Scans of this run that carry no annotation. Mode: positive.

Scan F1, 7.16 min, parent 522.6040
mz 89.0633 i 110
mz 95.0894 i 135
mz 133.0890 i 972
mz 153.1349 i 105
mz 231.1405 i 131
mz 239.1482 i 99
mz 245.0849 i 105
mz 246.1037 i 120
mz 263.0301 i 89
mz 281.2987 i 141
mz 363.2701 i 110
mz 395.1305 i 146
mz 399.1152 i 99
mz 402.0233 i 126
mz 445.4827 i 94
mz 477.2506 i 173
mz 488.5093 i 131
mz 504.3008 i 89
mz 506.3545 i 115
mz 519.0367 i 89
mz 520.3893 i 126
mz 522.6002 i 10000

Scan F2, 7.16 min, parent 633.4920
mz 115.0822 i 3606
mz 133.0894 i 4236
mz 141.0782 i 6230
mz 150.1347 i 3279
mz 161.1340 i 3934
mz 173.1205 i 5575
mz 236.8855 i 2787
mz 293.1835 i 10000
mz 309.2275 i 3115
mz 310.2817 i 2425
mz 311.1137 i 2951
mz 326.9753 i 4098
mz 335.2827 i 2624
mz 351.2971 i 2460
mz 354.1489 i 3606
mz 407.4170 i 2624
mz 411.1877 i 4753
mz 411.2216 i 2787
mz 415.0333 i 2460
mz 434.2882 i 3770
mz 453.3176 i 2787
mz 551.5073 i 3443
mz 574.3946 i 2460
mz 579.2911 i 2951
mz 599.3339 i 3770
mz 616.3710 i 3443
mz 617.4170 i 2787
mz 620.7360 i 7540

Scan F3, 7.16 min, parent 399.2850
mz 59.0717 i 5215
mz 73.0307 i 7069
mz 111.0410 i 4120
mz 199.1401 i 6055
mz 232.2045 i 4212
mz 233.1924 i 3421
mz 234.1071 i 5788
mz 274.9274 i 6317
mz 285.1050 i 4738
mz 319.8107 i 5264
mz 327.1504 i 6055
mz 333.2797 i 4474
mz 337.1999 i 10000
mz 341.0048 i 3922
mz 342.0072 i 7108
mz 343.0251 i 4738
mz 357.1223 i 3947
mz 357.2021 i 3389
mz 360.3391 i 3421
mz 384.2600 i 4738

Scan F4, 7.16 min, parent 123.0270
mz 83.0593 i 10000

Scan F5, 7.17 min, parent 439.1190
mz 84.0873 i 1159
mz 89.0610 i 1336
mz 116.0574 i 2353
mz 125.1360 i 4128
mz 133.0853 i 942
mz 140.1441 i 1449
mz 162.9939 i 3695
mz 167.0250 i 1080
mz 172.1155 i 10000
mz 173.1186 i 1703
mz 174.1031 i 2318
mz 174.1230 i 1014
mz 215.0488 i 1630
mz 267.0122 i 1412
mz 274.8192 i 1231
mz 314.1689 i 1303
mz 315.1590 i 2437
mz 317.1477 i 1158
mz 317.1683 i 1641
mz 317.8099 i 2716
mz 339.0726 i 1087
mz 342.9099 i 1412
mz 357.1473 i 1631
mz 358.1617 i 1087
mz 384.0569 i 1087
mz 399.1614 i 1303
mz 400.1545 i 2956
mz 401.1529 i 1231

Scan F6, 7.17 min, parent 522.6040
mz 133.0873 i 228
mz 221.1938 i 97
mz 229.0402 i 89
mz 245.1046 i 178
mz 266.1399 i 78
mz 279.2231 i 144
mz 283.1715 i 155
mz 295.1000 i 140
mz 313.9677 i 101
mz 327.2052 i 124
mz 327.2275 i 167
mz 350.1096 i 93
mz 364.2471 i 81
mz 394.1293 i 155
mz 404.9707 i 151
mz 407.3944 i 116
mz 440.1569 i 89
mz 477.2258 i 74
mz 504.4434 i 78
mz 505.5699 i 74
mz 516.7170 i 97
mz 522.5976 i 10000

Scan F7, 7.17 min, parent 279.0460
mz 89.0588 i 1619
mz 109.1051 i 850
mz 134.0959 i 891
mz 149.1275 i 520
mz 196.9585 i 1295
mz 200.8589 i 688
mz 201.0473 i 10000
mz 202.0544 i 607
mz 212.1458 i 1336
mz 237.0594 i 688
mz 237.1247 i 688
mz 237.9972 i 607
mz 238.0519 i 567
mz 245.2257 i 520
mz 265.2477 i 769

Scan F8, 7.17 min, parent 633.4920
mz 89.0634 i 3542
mz 105.0720 i 6873
mz 115.0848 i 4793
mz 182.9500 i 3958
mz 221.0766 i 5831
mz 264.2256 i 3958
mz 265.0706 i 4793
mz 285.2437 i 3958
mz 292.3002 i 5207
mz 305.3040 i 6460
mz 309.2992 i 4582
mz 334.3006 i 4376
mz 351.2883 i 4958
mz 369.2900 i 7498
mz 381.9895 i 6873
mz 473.2120 i 3749
mz 510.0775 i 4793
mz 532.4645 i 10000
mz 543.5099 i 4376
mz 550.3644 i 6667
mz 569.0583 i 7709
mz 571.5481 i 4793
mz 591.1978 i 6873
mz 591.5000 i 3749

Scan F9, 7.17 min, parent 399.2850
mz 73.0285 i 1759
mz 117.9608 i 3187
mz 134.0943 i 4067
mz 177.1175 i 1429
mz 191.1810 i 1539
mz 228.0810 i 1429
mz 273.7994 i 10000
mz 283.2366 i 5282
mz 283.2607 i 8354
mz 317.8097 i 2528
mz 328.9512 i 3626
mz 342.0179 i 1429
mz 342.9961 i 2199
mz 355.0631 i 1868
mz 357.3005 i 2528
mz 359.1095 i 3407
mz 360.2381 i 1759
mz 360.9469 i 1759
mz 361.3486 i 3407
mz 362.3082 i 5606
mz 382.1891 i 2419
mz 385.3786 i 1868

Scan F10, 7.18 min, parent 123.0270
mz 83.0617 i 10000
mz 84.0551 i 6340
mz 107.0611 i 7325
mz 121.0771 i 3944

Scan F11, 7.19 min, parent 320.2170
mz 74.0934 i 1304
mz 123.1149 i 795
mz 130.1583 i 1526
mz 156.1400 i 1144
mz 191.1021 i 5002
mz 191.1126 i 2575
mz 191.1412 i 859
mz 192.1064 i 1748
mz 193.1202 i 699
mz 231.0878 i 1049
mz 241.8817 i 547
mz 241.8941 i 1648
mz 264.1947 i 2741
mz 266.9953 i 1049
mz 268.1065 i 572
mz 277.1556 i 668
mz 278.1846 i 604
mz 279.0953 i 1717
mz 279.2186 i 731
mz 280.2589 i 668
mz 281.0182 i 636
mz 281.0513 i 10000
mz 282.0413 i 1844
mz 282.2278 i 2226
mz 283.0482 i 1999
mz 283.0722 i 744
mz 303.1476 i 1336
mz 303.2349 i 795

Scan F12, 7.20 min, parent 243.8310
mz 131.1584 i 6834
mz 178.9947 i 3849
mz 189.0215 i 4905
mz 204.0051 i 2620
mz 206.0254 i 3155
mz 227.0807 i 5432
mz 242.2754 i 2082
mz 242.2892 i 10000

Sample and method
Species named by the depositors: Lecanicillium psalliotae
Instrument: Xevo TQ MS
Strain: H35
Data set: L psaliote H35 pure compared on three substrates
